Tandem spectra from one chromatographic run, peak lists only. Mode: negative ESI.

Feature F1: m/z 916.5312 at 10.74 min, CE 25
(99.1108 | 79)|(112.9848 | 134)|(130.8952 | 78)|(227.1375 | 182)|(297.2790 | 382)|(301.2106 | 159)|(303.2325 | 1000)|(780.5560 | 995)|(848.5407 | 149)

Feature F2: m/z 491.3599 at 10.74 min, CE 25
(106.3634 | 716)|(109.5030 | 751)|(116.0206 | 848)|(231.3185 | 1000)|(244.6739 | 778)|(350.6511 | 781)

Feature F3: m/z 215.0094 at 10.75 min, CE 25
(214.9604 | 8)|(214.9704 | 6)|(215.0093 | 1000)|(215.0481 | 6)|(215.0578 | 6)|(215.1276 | 11)

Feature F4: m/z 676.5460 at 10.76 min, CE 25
(175.1592 | 74)|(219.1821 | 79)|(230.2081 | 65)|(255.2328 | 1000)|(301.2393 | 161)|(386.3507 | 71)

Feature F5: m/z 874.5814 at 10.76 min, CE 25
(112.9846 | 1000)|(144.9180 | 14)|(255.2342 | 21)|(279.2325 | 75)|(283.2643 | 20)|(301.2263 | 40)|(329.2501 | 31)|(742.5343 | 31)|(746.5685 | 26)|(874.5858 | 30)

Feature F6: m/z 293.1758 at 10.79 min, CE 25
(180.2264 | 15)|(192.1148 | 20)|(193.1592 | 106)|(193.2391 | 14)|(220.1460 | 149)|(221.1542 | 712)|(235.1339 | 23)|(236.0770 | 19)|(236.1050 | 1000)|(236.1328 | 25)|
(249.1861 | 59)|(293.1777 | 577)

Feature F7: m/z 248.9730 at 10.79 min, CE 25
(248.9110 | 6)|(248.9729 | 1000)|(249.0208 | 5)|(249.0338 | 10)|(249.1499 | 5)

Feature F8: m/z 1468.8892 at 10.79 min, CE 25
(75.0076 | 55)|(87.0076 | 262)|(89.0232 | 38)|(100.0392 | 34)|(101.0234 | 82)|(113.0236 | 54)|(116.0342 | 63)|(143.0336 | 43)|(154.0499 | 54)|(158.0452 | 132)|
(163.2087 | 35)|(218.0667 | 55)|(262.0934 | 66)|(306.0830 | 807)|(634.6095 | 38)|(958.7123 | 59)|(1161.7997 | 151)|(1468.8890 | 1000)

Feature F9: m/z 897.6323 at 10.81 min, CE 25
(85.8862 | 18)|(112.9846 | 1000)|(168.0432 | 20)|(175.1309 | 19)|(219.8244 | 17)|(301.2265 | 66)|(395.1716 | 18)|(665.1527 | 20)|(769.6253 | 205)|(887.6628 | 22)

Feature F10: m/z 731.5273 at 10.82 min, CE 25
(86.0069 | 155)|(86.0643 | 151)|(255.2333 | 426)|(267.2323 | 463)|(268.2354 | 233)|(281.2486 | 1000)|(282.2518 | 359)|(295.2647 | 225)|(296.2669 | 217)|(301.2001 | 227)|
(301.2352 | 499)|(303.2325 | 362)|(329.2491 | 325)

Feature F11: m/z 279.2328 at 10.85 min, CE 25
(154.1012 | 16)|(279.2328 | 1000)

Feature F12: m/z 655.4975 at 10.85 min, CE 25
(110.9404 | 519)|(201.1177 | 485)|(257.7548 | 495)|(301.2028 | 813)|(301.2425 | 1000)

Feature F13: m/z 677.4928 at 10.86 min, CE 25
(90.4557 | 778)|(98.2762 | 805)|(124.1055 | 870)|(130.4194 | 789)|(135.6642 | 862)|(145.0678 | 789)|(161.5438 | 861)|(231.3055 | 1000)|(342.5498 | 834)|(398.1492 | 907)

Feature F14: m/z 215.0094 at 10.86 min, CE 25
(214.9606 | 7)|(215.0093 | 1000)|(215.0485 | 7)|(215.0577 | 7)|(215.1275 | 11)

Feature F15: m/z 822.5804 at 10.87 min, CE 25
(168.0419 | 44)|(255.2313 | 37)|(281.2483 | 1000)|(283.2641 | 417)|(301.2246 | 175)|(303.2336 | 71)|(309.2797 | 60)|(311.2941 | 35)|(331.2646 | 68)|(357.7779 | 26)|
(508.3411 | 75)|(754.5624 | 50)|(770.6283 | 28)|(772.5854 | 745)

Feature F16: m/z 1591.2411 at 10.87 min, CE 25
(78.9578 | 50)|(82.6228 | 48)|(82.7342 | 45)|(168.0421 | 91)|(168.6651 | 21)|(281.2482 | 140)|(282.2520 | 33)|(283.2647 | 70)|(301.2054 | 53)|(743.6074 | 1000)|
(743.7601 | 30)|(744.6117 | 972)|(744.7662 | 41)|(772.5854 | 113)|(773.5941 | 63)|(804.6167 | 28)|(1263.5787 | 28)

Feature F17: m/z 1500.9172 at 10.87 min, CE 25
(78.6751 | 112)|(87.0079 | 216)|(110.9445 | 110)|(120.7800 | 93)|(158.0459 | 117)|(279.2345 | 158)|(301.2079 | 226)|(306.0821 | 882)|(435.1859 | 104)|(466.5854 | 102)|
(473.6048 | 110)|(549.4913 | 104)|(742.5283 | 124)|(801.1438 | 109)|(1193.8452 | 121)|(1313.2145 | 115)|(1363.2032 | 114)|(1500.9076 | 1000)

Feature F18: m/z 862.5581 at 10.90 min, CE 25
(75.0075 | 13)|(140.0110 | 34)|(165.0000 | 10)|(279.2334 | 19)|(283.2641 | 357)|(287.2722 | 20)|(301.2367 | 45)|(331.2179 | 21)|(331.2642 | 1000)|(480.3100 | 66)|
(726.5526 | 11)|(794.5714 | 588)|(802.6441 | 43)|(862.5641 | 32)

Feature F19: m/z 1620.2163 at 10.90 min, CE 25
(85.8430 | 31)|(177.8374 | 24)|(200.5745 | 24)|(224.0692 | 24)|(250.5567 | 27)|(281.2485 | 1000)|(282.2521 | 245)|(283.2641 | 338)|(284.2684 | 59)|(331.2644 | 30)|
(379.0122 | 26)|(429.6061 | 25)|(508.3411 | 58)|(772.5864 | 755)|(773.5902 | 697)|(794.5710 | 49)|(832.5969 | 31)|(833.6101 | 36)

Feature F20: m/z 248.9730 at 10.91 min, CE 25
(248.9117 | 7)|(248.9729 | 1000)|(249.0353 | 9)|(249.1491 | 6)

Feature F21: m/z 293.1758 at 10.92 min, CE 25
(127.0763 | 25)|(187.0714 | 26)|(193.1590 | 157)|(202.0185 | 22)|(220.1467 | 223)|(221.1543 | 873)|(221.1795 | 25)|(226.1387 | 24)|(230.1260 | 27)|(236.1051 | 1000)|
(236.1324 | 30)|(249.1856 | 73)|(293.1774 | 639)

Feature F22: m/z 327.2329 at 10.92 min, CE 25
(75.0076 | 259)|(229.1951 | 159)|(257.1276 | 168)|(283.2434 | 670)|(301.2255 | 183)|(327.2301 | 1000)

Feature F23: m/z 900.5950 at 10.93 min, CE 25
(112.9846 | 1000)|(152.9944 | 11)|(281.2482 | 21)|(283.2658 | 17)|(301.2150 | 28)|(746.0638 | 11)|(772.5879 | 23)|(900.5933 | 20)

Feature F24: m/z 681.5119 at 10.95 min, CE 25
(93.8608 | 323)|(253.2168 | 629)|(281.2486 | 1000)|(301.2074 | 638)

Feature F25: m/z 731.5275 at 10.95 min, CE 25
(170.2038 | 625)|(281.2494 | 1000)|(303.2319 | 654)|(365.4318 | 670)|(601.8303 | 680)

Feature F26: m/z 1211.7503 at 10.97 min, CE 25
(78.9580 | 202)|(101.0909 | 24)|(152.9949 | 1000)|(171.0064 | 47)|(279.2329 | 499)|(301.2159 | 75)|(305.2486 | 162)|(405.0053 | 26)|(415.2279 | 192)|(433.2353 | 267)|
(434.2290 | 30)|(441.2425 | 44)|(459.2519 | 113)|(695.4681 | 124)|(721.4816 | 152)|(857.4752 | 38)|(928.2318 | 27)|(1211.7540 | 540)

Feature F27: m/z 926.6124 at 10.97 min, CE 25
(112.9847 | 667)|(118.8822 | 35)|(152.9956 | 63)|(234.9855 | 34)|(279.2338 | 39)|(303.2328 | 1000)|(311.2958 | 406)|(372.0864 | 33)|(447.2872 | 67)|(490.3354 | 39)|
(565.4705 | 37)|(568.9291 | 41)|(794.5714 | 596)|(836.5784 | 58)|(908.6072 | 42)|(926.6151 | 768)

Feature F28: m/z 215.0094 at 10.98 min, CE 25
(214.9602 | 9)|(215.0094 | 1000)|(215.0479 | 7)|(215.0579 | 6)|(215.1279 | 9)

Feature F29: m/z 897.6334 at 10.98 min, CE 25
(112.9846 | 1000)|(227.9717 | 23)|(301.2097 | 54)|(352.4134 | 23)|(466.1202 | 22)|(769.6229 | 200)

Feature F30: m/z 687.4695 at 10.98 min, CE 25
(123.1149 | 42)|(142.8645 | 42)|(159.0837 | 1000)|(169.1905 | 39)|(283.2647 | 225)|(372.9768 | 38)|(377.4443 | 41)|(522.9427 | 42)|(664.1643 | 44)

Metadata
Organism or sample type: Mus musculus
MS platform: Thermo Q Exactive Plus Orbitrap
Sample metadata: material: liver; treatment: 24 h fasting, no NAC; method: negative mode, reversed phase C18; genotype: wild type
Title: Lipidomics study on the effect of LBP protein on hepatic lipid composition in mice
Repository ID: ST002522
